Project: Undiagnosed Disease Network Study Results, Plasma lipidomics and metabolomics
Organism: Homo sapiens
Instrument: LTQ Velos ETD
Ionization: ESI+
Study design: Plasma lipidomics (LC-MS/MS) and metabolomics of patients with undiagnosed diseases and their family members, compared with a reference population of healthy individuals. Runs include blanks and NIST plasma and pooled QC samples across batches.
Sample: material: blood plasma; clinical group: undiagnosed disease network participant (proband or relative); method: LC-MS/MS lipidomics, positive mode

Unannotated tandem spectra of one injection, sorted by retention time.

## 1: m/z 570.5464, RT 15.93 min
No.	Peak m/z	INTENSITY
1	121.0225	494
2	123.1024	520
3	125.1230	276
4	135.1149	1012
5	136.0200	231
6	137.0095	471
7	144.1449	237
8	149.0392	594
9	151.1803	357
10	153.1021	341
11	158.1842	301
12	163.1665	355
13	172.1471	384
14	207.1882	501
15	225.1690	5576
16	254.2760	2441
17	271.2136	794
18	272.2904	10000
19	310.3164	225
20	328.3134	1432
21	514.5460	491
22	570.5379	4187

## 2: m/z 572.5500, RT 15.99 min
No.	Peak m/z	INTENSITY
1	121.1023	481
2	123.0244	668
3	134.9812	1675
4	136.0219	704
5	137.0071	971
6	149.1505	741
7	150.0724	499
8	151.0460	583
9	153.0144	569
10	158.1397	524
11	207.2131	572
12	225.1828	4682
13	226.1622	4024
14	254.2798	2134
15	255.2751	2757
16	272.2476	9881
17	273.2612	10000
18	274.2559	1152
19	328.3135	1212
20	329.2931	1734
21	497.5811	2190
22	498.5317	467

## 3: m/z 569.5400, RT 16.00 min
No.	Peak m/z	INTENSITY
1	121.0575	456
2	123.0305	589
3	125.0507	254
4	135.0475	1075
5	137.0521	501
6	144.0965	184
7	149.0200	595
8	151.0887	424
9	153.0587	310
10	158.1128	327
11	163.0838	367
12	165.0860	168
13	172.1851	283
14	177.1031	164
15	207.1495	446
16	225.1555	4487
17	254.2834	2358
18	272.2831	10000
19	283.2473	204
20	328.2963	1288
21	496.4775	1385
22	514.5502	320

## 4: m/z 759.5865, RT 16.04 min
No.	Peak m/z	INTENSITY
1	105.0119	737
2	117.9655	685
3	182.0868	761
4	184.0734	10000
5	185.0775	1267
6	263.7132	631
7	263.7290	602
8	276.8481	598
9	281.0489	1000
10	300.0693	860
11	412.4844	681
12	425.0298	665
13	618.7326	555
14	640.4509	1417
15	700.4700	818
16	726.7310	722

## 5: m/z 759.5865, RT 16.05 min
No.	Peak m/z	INTENSITY
1	184.0086	3792
2	281.1360	2275
3	429.0585	1172
4	489.4915	1184
5	503.3159	1515
6	504.1515	1203
7	524.2509	1069
8	570.4725	1787
9	608.0524	1131
10	619.0909	5181
11	621.5209	1250
12	638.4271	1689
13	640.3935	2070
14	699.2464	3147
15	700.4581	10000
16	701.4387	7710
17	729.6588	3958
18	730.4993	2102
19	740.7729	1078
20	741.6746	4795
21	742.6459	3889
22	750.2754	970

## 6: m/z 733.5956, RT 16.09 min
No.	Peak m/z	INTENSITY
1	183.9798	10000
2	189.1574	364
3	477.3771	1033
4	478.4068	354
5	487.2665	531
6	491.4139	342
7	503.2980	1079
8	523.2065	1599
9	592.6705	731
10	597.0958	477
11	610.7256	380
12	674.3512	1187
13	675.4385	728
14	687.5942	353
15	692.7847	411
16	695.0418	577
17	697.5516	1270
18	698.5632	1105
19	704.5655	746
20	713.5828	854
21	715.3631	9580
22	716.6317	2024

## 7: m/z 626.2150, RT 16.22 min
No.	Peak m/z	INTENSITY
1	149.0451	607
2	207.0319	410
3	208.8471	175
4	221.0831	171
5	223.0638	3516
6	225.0431	1151
7	237.0799	486
8	266.9996	1244
9	281.0513	3035
10	283.2620	210
11	285.0101	3098
12	297.0809	387
13	299.0618	2661
14	341.0178	1948
15	355.0702	10000
16	359.0285	1616
17	371.1015	370
18	429.0878	525
19	445.4708	174
20	535.1499	170
21	565.3923	182
22	583.1528	171

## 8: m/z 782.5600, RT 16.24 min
No.	Peak m/z	INTENSITY
1	184.0263	9033
2	185.0471	1843
3	186.0384	391
4	641.5419	151
5	697.5396	10000

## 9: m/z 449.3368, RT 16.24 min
No.	Peak m/z	INTENSITY
1	90.1215	2483
2	110.0183	2504
3	145.0482	2836
4	149.0447	5142
5	166.9510	2621
6	188.0573	3054
7	192.0000	2575
8	196.1815	2398
9	225.8069	2647
10	279.0397	2648
11	300.9584	2572
12	345.0119	10000
13	361.0239	3939
14	362.0287	5515
15	363.0259	5583

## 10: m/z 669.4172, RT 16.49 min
No.	Peak m/z	INTENSITY
1	264.8275	385
2	269.9445	281
3	311.3599	294
4	342.7011	389
5	347.1852	507
6	349.2672	232
7	427.1078	317
8	463.1924	274
9	471.7852	366
10	487.3726	209
11	489.1371	296
12	544.3160	1538
13	545.5284	1241
14	566.5763	230
15	571.3170	212
16	585.0917	289
17	609.3466	265
18	611.2534	10000
19	635.3959	197
20	638.6188	263
21	651.5872	1591
22	669.4118	4131

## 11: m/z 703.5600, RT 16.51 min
No.	Peak m/z	INTENSITY
1	183.9960	10000
2	185.0160	3081
3	186.0167	976
4	684.5353	500
5	685.5142	1039

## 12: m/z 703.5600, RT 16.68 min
No.	Peak m/z	INTENSITY
1	184.0228	10000
2	185.0119	2981
3	186.0251	1126
4	684.5222	413
5	685.5453	1575

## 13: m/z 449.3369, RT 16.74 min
No.	Peak m/z	INTENSITY
1	128.9589	395
2	181.1412	570
3	211.1876	429
4	290.2604	412
5	349.3095	396
6	361.3143	394
7	362.2621	424
8	365.4213	429
9	376.2515	1145
10	386.8827	597
11	389.3993	1752
12	391.2087	1279
13	407.3599	491
14	413.3091	1176
15	419.2245	2469
16	422.3037	482
17	431.3471	10000
18	432.4850	791
19	433.2449	910
20	435.2006	428
21	440.2636	2429
22	440.9165	920

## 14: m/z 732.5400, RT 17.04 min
No.	Peak m/z	INTENSITY
1	184.0008	10000
2	184.9969	2893
3	186.0224	1298
4	591.5965	194

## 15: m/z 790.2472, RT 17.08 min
No.	Peak m/z	INTENSITY
1	147.0653	301
2	149.0450	1559
3	163.0612	242
4	184.0733	1953
5	207.0329	340
6	221.0846	554
7	223.0639	1306
8	225.0435	974
9	237.0795	6748
10	266.9989	1207
11	281.0513	3503
12	285.0097	2820
13	299.0619	2800
14	311.0984	405
15	326.9670	257
16	341.0178	4307
17	344.9777	286
18	355.0701	10000
19	359.0288	3420
20	371.0999	467
21	415.0367	1078
22	429.0885	1263

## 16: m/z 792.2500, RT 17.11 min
No.	Peak m/z	INTENSITY
1	149.0448	1809
2	184.0734	10000
3	223.0631	955
4	225.0414	875
5	237.0796	5049
6	238.0807	1381
7	239.0762	1022
8	281.0504	1788
9	283.0485	870
10	285.0098	1628
11	287.0071	915
12	299.0616	1483
13	301.0606	831
14	341.0169	1465
15	342.0178	1283
16	343.0147	1289
17	355.0699	4055
18	356.0705	1733
19	357.0682	3704
20	359.0291	1355
21	360.0286	1013
22	361.0249	1255

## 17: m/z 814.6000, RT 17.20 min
No.	Peak m/z	INTENSITY
1	341.2981	103
2	342.3404	122
3	627.5422	1293
4	628.5912	2261
5	629.5486	10000
6	631.4755	202
7	715.6262	109
8	755.4834	1371
9	756.5516	1868

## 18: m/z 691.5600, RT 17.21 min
No.	Peak m/z	INTENSITY
1	124.9998	342
2	184.0735	10000
3	185.0770	2676
4	186.0778	1186

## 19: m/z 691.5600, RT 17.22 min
No.	Peak m/z	INTENSITY
1	183.9778	10000
2	184.9919	3069
3	185.9942	1202
4	593.5440	134
5	672.5127	381
6	673.4764	1290

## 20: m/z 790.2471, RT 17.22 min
No.	Peak m/z	INTENSITY
1	125.0001	350
2	149.0447	916
3	184.0734	10000
4	221.0840	279
5	223.0645	556
6	225.0432	555
7	237.0794	3855
8	266.9991	734
9	281.0508	2081
10	285.0100	1689
11	299.0617	1586
12	341.0180	2168
13	355.0700	4844
14	359.0285	2043
15	371.1010	255
16	415.0397	363
17	429.0885	413
18	444.2195	616
19	488.4855	376
20	506.4927	389
21	668.4307	342
22	731.4211	356

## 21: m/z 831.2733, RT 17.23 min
No.	Peak m/z	INTENSITY
1	184.0181	10000
2	185.1280	440
3	250.2172	4006
4	251.2238	1015
5	265.2568	185
6	268.3117	311
7	476.4493	397
8	488.4324	3713
9	489.5602	1421
10	490.5683	1015
11	491.6580	245
12	502.2970	265
13	506.4365	4783
14	507.5167	1216
15	577.3335	269
16	627.6339	171
17	668.5626	523
18	669.5332	321
19	711.5419	993
20	770.5130	516
21	771.4941	2070
22	772.5814	3232

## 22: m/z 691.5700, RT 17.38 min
No.	Peak m/z	INTENSITY
1	125.0001	298
2	184.0737	10000
3	185.0773	2825
4	186.0780	1263
5	571.5484	264
6	593.5342	104

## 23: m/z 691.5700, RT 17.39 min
No.	Peak m/z	INTENSITY
1	184.0388	10000
2	185.0252	3391
3	186.0044	1218
4	592.5048	385
5	593.5022	643
6	672.5953	246
7	673.5604	1317

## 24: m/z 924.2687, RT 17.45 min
No.	Peak m/z	INTENSITY
1	147.0647	349
2	149.0450	1516
3	167.0560	263
4	189.8314	188
5	189.9783	189
6	207.0337	317
7	221.0853	547
8	223.0641	1268
9	225.0434	1157
10	239.0987	196
11	266.9991	919
12	281.0518	2441
13	285.0101	3330
14	299.0617	1941
15	341.0177	4136
16	344.9789	311
17	355.0705	10000
18	359.0293	3201
19	371.1019	610
20	415.0367	417
21	429.0880	1318
22	611.6550	185

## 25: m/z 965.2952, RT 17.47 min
No.	Peak m/z	INTENSITY
1	524.4628	1047
2	565.6639	1215
3	593.1825	955
4	678.4100	1569
5	685.1528	1509
6	743.6763	1290
7	769.5242	1203
8	771.6105	950
9	782.6888	950
10	802.6370	7290
11	803.6365	7031
12	828.5688	10000
13	829.5434	6538
14	830.6898	3167
15	879.7543	7847
16	880.6914	1794
17	890.6162	1841
18	900.8348	1954
19	907.5920	1973
20	908.1959	2036
21	914.5347	1180
22	947.6080	4736

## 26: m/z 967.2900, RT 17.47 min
No.	Peak m/z	INTENSITY
1	430.4295	450
2	462.2814	924
3	485.3214	1761
4	743.4713	2150
5	745.1086	2207
6	772.7233	965
7	802.3747	861
8	803.3821	936
9	804.6888	1160
10	805.7241	676
11	818.7051	1147
12	830.7070	336
13	840.1325	2732
14	881.5076	10000
15	882.5286	3318
16	908.8018	1464
17	932.0129	389
18	950.1520	3057

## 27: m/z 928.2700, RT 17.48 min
No.	Peak m/z	INTENSITY
1	126.9745	2111
2	149.0451	2722
3	158.0789	2600
4	217.1016	2471
5	281.0453	2620
6	282.0501	2703
7	283.0500	2361
8	285.0102	4763
9	287.0085	3147
10	341.0145	2223
11	342.0162	3157
12	343.0175	5840
13	355.0695	7319
14	356.0699	9253
15	356.9662	2157
16	357.0680	10000
17	359.0311	2742
18	365.6593	2225
19	380.9666	2179
20	628.5046	2272
21	747.5829	2139
22	835.1436	2469

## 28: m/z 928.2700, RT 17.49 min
No.	Peak m/z	INTENSITY
1	342.1050	712
2	343.0640	1340
3	355.0803	2079
4	356.0824	1573
5	357.0172	3599
6	358.0373	1342
7	359.1187	911
8	371.2155	1068
9	373.0828	1727
10	374.0648	663
11	375.1906	617
12	429.0134	1927
13	430.0391	2632
14	431.1024	6050
15	432.0613	3123
16	433.0886	2168
17	446.3384	720
18	447.1368	1039
19	654.1550	599
20	891.4488	1027
21	892.4834	3882
22	893.1843	10000

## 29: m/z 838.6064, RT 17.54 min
No.	Peak m/z	INTENSITY
1	476.2800	217
2	502.3995	393
3	584.3956	171
4	653.5278	10000
5	655.5616	120
6	775.4882	244
7	778.4939	1282
8	779.5618	332
9	780.5854	1605
10	802.6441	211
11	820.5609	135
12	828.6375	121

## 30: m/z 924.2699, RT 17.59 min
No.	Peak m/z	INTENSITY
1	149.0454	973
2	183.9427	409
3	192.8226	452
4	207.0341	429
5	208.9109	367
6	221.0833	895
7	223.0628	1243
8	225.0438	1414
9	266.9998	1313
10	281.0513	2795
11	285.0096	3542
12	299.0611	2191
13	341.0177	3838
14	355.0704	10000
15	359.0292	3374
16	371.1094	459
17	429.0884	1444
18	505.9419	376
19	556.0128	363
20	562.7828	361
21	747.5234	373
22	804.5833	453

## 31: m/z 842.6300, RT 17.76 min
No.	Peak m/z	INTENSITY
1	502.3495	1525
2	600.4360	317
3	629.5752	890
4	630.5603	554
5	657.5948	325
6	659.5309	455
7	660.3551	536
8	721.7360	273
9	737.4103	278
10	756.5477	1497
11	757.7206	626
12	782.6333	817
13	783.5806	2798
14	784.5079	8242
15	793.4603	310
16	796.6225	321
17	804.4637	10000
18	805.4945	4163
19	806.5248	518
20	807.5677	348
21	824.7031	1522
22	825.5685	359

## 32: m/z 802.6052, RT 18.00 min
No.	Peak m/z	INTENSITY
1	104.1070	699
2	146.9818	2839
3	184.0735	10000
4	185.0761	823
5	185.8808	554
6	282.0390	642
7	306.3270	507
8	384.9589	573
9	390.8866	530
10	444.2191	4395
11	445.2219	2676
12	502.3341	1108
13	503.2908	1326
14	516.8944	485
15	597.4895	1349
16	619.4675	6021
17	652.4384	601
18	682.4453	889
19	683.4572	1722
20	709.3283	480
21	743.4595	623
22	750.8616	583

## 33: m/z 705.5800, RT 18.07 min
No.	Peak m/z	INTENSITY
1	124.9997	261
2	184.0734	10000
3	185.0770	2681
4	186.0780	1086

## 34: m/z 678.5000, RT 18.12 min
No.	Peak m/z	INTENSITY
1	535.5331	1237
2	536.6771	2170
3	537.4763	10000
4	661.4357	128

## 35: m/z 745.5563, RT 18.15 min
No.	Peak m/z	INTENSITY
1	124.9998	283
2	184.0735	10000
3	185.0771	2502
4	186.0778	1023

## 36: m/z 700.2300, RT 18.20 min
No.	Peak m/z	INTENSITY
1	120.9662	5728
2	145.9977	612
3	164.0085	10000
4	165.0126	572
5	166.0132	291
6	184.0743	307
7	209.1904	260
8	223.0644	235
9	281.0509	364
10	341.0166	236
11	355.0703	1332
12	385.1763	289
13	386.1777	540
14	430.2451	252
15	535.4739	674
16	536.4767	8423
17	537.4797	1771
18	557.4561	826
19	558.4581	7749
20	559.4614	1758
21	656.4347	2111
22	657.4410	437

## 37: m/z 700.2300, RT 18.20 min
No.	Peak m/z	INTENSITY
1	163.9390	1014
2	223.0714	985
3	281.0643	342
4	297.1889	246
5	341.0083	439
6	355.0576	2942
7	371.0782	4910
8	429.0916	1733
9	445.0871	5605
10	518.7012	426
11	519.3345	817
12	536.4732	387
13	537.5369	227
14	557.5947	297
15	558.4653	3120
16	559.4525	782
17	576.4979	529
18	655.4980	989
19	656.4625	10000
20	657.4627	2695
21	681.5793	318
22	682.5606	352

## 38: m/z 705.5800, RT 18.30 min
No.	Peak m/z	INTENSITY
1	184.0167	10000
2	184.9912	2556
3	185.9995	956
4	686.4883	736
5	687.5789	1079

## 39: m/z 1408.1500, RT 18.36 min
No.	Peak m/z	INTENSITY
1	367.0924	155
2	685.5360	310
3	686.5475	342
4	703.5624	8818
5	704.5406	10000
6	705.5175	1743
7	717.5468	331
8	718.6199	349
9	807.6608	126
10	885.9229	486
11	886.6461	4666
12	887.5956	7012
13	888.5702	1549

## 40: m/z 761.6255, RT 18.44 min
No.	Peak m/z	INTENSITY
1	183.9764	9004
2	355.1230	1755
3	357.2126	1455
4	360.2818	1287
5	428.8412	1608
6	430.1157	1465
7	431.0552	5811
8	432.1173	2983
9	504.2452	1292
10	522.2813	1724
11	523.2441	2404
12	560.4641	1194
13	578.6079	1429
14	609.7941	2864
15	633.8528	4104
16	653.9194	1553
17	669.6005	1348
18	670.2414	3645
19	702.5413	1967
20	703.7108	4194
21	743.6049	10000
22	744.3728	1049

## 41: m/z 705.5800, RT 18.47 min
No.	Peak m/z	INTENSITY
1	124.9999	353
2	184.0735	10000
3	185.0770	2595
4	186.0778	1034

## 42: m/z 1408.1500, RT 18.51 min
No.	Peak m/z	INTENSITY
1	367.2063	221
2	685.6248	240
3	686.6221	363
4	703.5629	8936
5	704.5647	10000
6	705.5668	1918
7	717.6639	294
8	718.6792	352
9	806.6995	108
10	886.5992	5142
11	887.5924	6738
12	888.5840	1858

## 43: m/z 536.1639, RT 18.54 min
No.	Peak m/z	INTENSITY
1	147.0659	1467
2	149.0451	5620
3	167.0558	809
4	207.0323	126
5	221.0847	1475
6	223.0641	1081
7	225.0435	467
8	239.0958	449
9	264.2693	115
10	281.0516	10000
11	283.0306	106
12	297.0819	112
13	299.0622	7520
14	326.9664	1499
15	341.0182	1534
16	344.9771	2072
17	355.0707	319
18	359.0292	1157
19	399.0064	114
20	415.0374	4741
21	503.1073	172

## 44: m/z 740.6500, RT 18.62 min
No.	Peak m/z	INTENSITY
1	184.0321	10000
2	185.0799	2651
3	186.1100	743
4	462.9657	103
5	480.6556	235
6	520.5545	212
7	555.6664	351
8	599.5224	178
9	681.2902	105
10	710.7886	2725
11	711.5817	190
12	721.6983	162
13	722.6576	1647

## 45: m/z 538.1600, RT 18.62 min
No.	Peak m/z	INTENSITY
1	147.0658	1986
2	149.0449	8164
3	150.0439	1018
4	151.0416	2211
5	167.0557	1302
6	221.0846	1298
7	223.0658	1210
8	281.0514	8477
9	282.0517	3499
10	283.0486	10000
11	299.0619	6509
12	300.0622	2925
13	301.0594	7744
14	328.9635	1462
15	343.0154	2095
16	344.9773	909
17	346.9741	1976
18	361.0263	1840
19	415.0370	1298
20	416.0371	1713
21	417.0351	9487
22	505.1060	804

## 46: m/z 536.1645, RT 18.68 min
No.	Peak m/z	INTENSITY
1	147.0658	1450
2	149.0450	5928
3	167.0556	826
4	207.0323	160
5	221.0845	1448
6	223.0639	1100
7	225.0432	467
8	239.0950	517
9	281.0513	10000
10	297.0821	156
11	299.0620	7681
12	324.9867	100
13	326.9660	1421
14	341.0179	1544
15	344.9768	2050
16	355.0699	319
17	359.0288	1221
18	415.0370	4812
19	503.1053	203

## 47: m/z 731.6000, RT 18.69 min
No.	Peak m/z	INTENSITY
1	184.0358	10000
2	185.0503	2927
3	186.0744	1144
4	713.6793	1577

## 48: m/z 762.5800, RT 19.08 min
No.	Peak m/z	INTENSITY
1	104.1067	103
2	124.9998	529
3	127.0044	139
4	184.0735	10000
5	185.0771	4519
6	186.0778	4602
7	187.0814	1106
8	188.0819	176

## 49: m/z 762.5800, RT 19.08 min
No.	Peak m/z	INTENSITY
1	184.0034	10000
2	184.9944	5137
3	186.0082	5024
4	186.9923	1191
5	188.0567	244
6	498.5791	112
7	505.2769	137

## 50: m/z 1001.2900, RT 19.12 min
No.	Peak m/z	INTENSITY
1	255.2190	584
2	281.0390	550
3	282.9670	1284
4	297.2599	992
5	326.0865	746
6	340.8934	882
7	342.9832	630
8	345.9323	551
9	355.0379	2014
10	356.9658	806
11	416.0881	730
12	429.0690	1066
13	430.1764	2307
14	431.1578	1351
15	432.1998	628
16	446.0602	548
17	503.1494	927
18	504.0614	2520
19	505.0733	905
20	506.0998	615
21	964.8643	2094
22	966.1471	10000

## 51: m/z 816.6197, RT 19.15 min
No.	Peak m/z	INTENSITY
1	184.1777	118
2	306.8063	111
3	553.0735	112
4	631.6138	1475
5	675.4559	1115
6	758.5050	10000

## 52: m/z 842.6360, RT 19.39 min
No.	Peak m/z	INTENSITY
1	184.0518	160
2	478.2870	102
3	502.3891	123
4	657.7894	311
5	659.5534	1593
6	734.6089	115
7	781.6152	118
8	783.5004	10000
9	784.6466	8164
10	824.7876	211

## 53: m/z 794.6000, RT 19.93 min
No.	Peak m/z	INTENSITY
1	184.0173	10000
2	185.0073	1617
3	186.0066	344
4	507.4255	223
5	526.3149	340
6	527.2706	938
7	528.3897	274
8	553.3494	156
9	611.5417	676
10	613.6827	122
11	734.8635	221
12	735.4741	2817

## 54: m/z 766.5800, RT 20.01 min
No.	Peak m/z	INTENSITY
1	184.0144	4868
2	480.3271	124
3	526.3213	573
4	582.4950	187
5	625.4860	10000
6	705.5512	807
7	706.4812	8057
8	707.5330	3030

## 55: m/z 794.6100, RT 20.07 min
No.	Peak m/z	INTENSITY
1	184.0630	7896
2	185.0100	228
3	527.3397	130
4	611.5447	2428
5	734.7054	508
6	735.5175	10000
7	736.4918	177

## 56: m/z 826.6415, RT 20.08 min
No.	Peak m/z	INTENSITY
1	183.9801	3428
2	198.0925	572
3	462.3694	1133
4	463.2357	459
5	464.5477	503
6	514.8642	483
7	559.4161	607
8	603.5691	2496
9	643.5554	573
10	674.1595	798
11	741.6780	1401
12	765.5580	1350
13	766.8238	1987
14	767.6093	4534
15	768.6712	10000
16	777.6088	522
17	785.9133	715
18	792.5132	884
19	794.3430	757
20	795.9329	895
21	797.4532	911
22	808.5704	2146

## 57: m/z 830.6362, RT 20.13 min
No.	Peak m/z	INTENSITY
1	90.8896	207
2	146.9818	1339
3	155.1725	251
4	156.1699	270
5	168.8253	249
6	184.0735	10000
7	185.0769	1165
8	186.0731	225
9	212.0142	241
10	542.3691	265
11	546.3253	245
12	598.1274	230
13	625.5209	597
14	647.4271	873
15	647.4995	1759
16	647.5756	1020
17	654.9075	385
18	683.6227	260
19	724.1073	335
20	732.9589	311
21	735.1321	263
22	765.1801	310

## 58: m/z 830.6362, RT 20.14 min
No.	Peak m/z	INTENSITY
1	183.9389	1167
2	185.0895	219
3	478.4116	269
4	504.3098	452
5	528.2969	175
6	645.4878	334
7	647.5145	1381
8	703.0920	193
9	711.5143	236
10	742.9972	422
11	764.6096	473
12	765.5350	271
13	771.4033	10000
14	772.5329	5767
15	787.4207	148
16	790.4921	441
17	791.4372	220
18	794.6246	197
19	795.6159	281
20	801.4306	230
21	812.6395	519
22	816.6333	212

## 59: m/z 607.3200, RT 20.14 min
No.	Peak m/z	INTENSITY
1	223.0523	2046
2	224.0554	1534
3	241.0630	969
4	242.0665	621
5	279.1148	8937
6	280.1181	8819
7	281.1205	2292
8	297.1253	1596
9	298.1289	1647
10	299.1310	552
11	335.1775	625
12	336.1810	1052
13	343.0866	1073
14	344.0891	1084
15	361.0978	637
16	362.1001	843
17	418.1637	539
18	494.1950	1185
19	495.1968	698
20	550.2573	768
21	551.2606	606
22	607.3227	10000

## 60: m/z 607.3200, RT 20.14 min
No.	Peak m/z	INTENSITY
1	222.9665	2590
2	223.9688	1552
3	240.9867	3162
4	241.9934	1866
5	272.1358	1672
6	279.0533	10000
7	280.0477	9741
8	281.1259	2141
9	297.0014	3289
10	298.0609	3086
11	335.1031	3447
12	336.1336	4834
13	337.1052	2352
14	343.0108	1707
15	344.0198	1654
16	354.1089	1809
17	438.0693	1490
18	493.1396	2006
19	494.1250	6216
20	495.1858	2334
21	550.2042	7368
22	551.1733	5024

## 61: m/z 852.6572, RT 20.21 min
No.	Peak m/z	INTENSITY
1	466.3699	277
2	478.2542	319
3	547.3601	312
4	586.5283	274
5	627.5692	279
6	629.6764	423
7	682.4812	350
8	686.8560	522
9	689.4242	410
10	711.4944	1130
11	735.4774	500
12	754.2354	354
13	792.4309	1843
14	793.4443	3411
15	794.6026	10000
16	795.3710	305
17	797.5070	565
18	806.3405	851
19	810.7261	316
20	834.6462	468
21	835.4029	287
22	852.6603	2983

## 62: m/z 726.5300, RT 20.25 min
No.	Peak m/z	INTENSITY
1	266.2559	249
2	267.2551	267
3	268.2342	114
4	269.1860	120
5	270.2505	111
6	361.2545	2228
7	362.2217	3308
8	363.2691	1709
9	364.2295	8589
10	365.2117	10000
11	366.2036	4150
12	585.3695	215
13	707.4994	1589
14	708.4590	2338

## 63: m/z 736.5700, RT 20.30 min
No.	Peak m/z	INTENSITY
1	184.0021	10000
2	185.0081	3093
3	185.9917	1198
4	497.2843	109
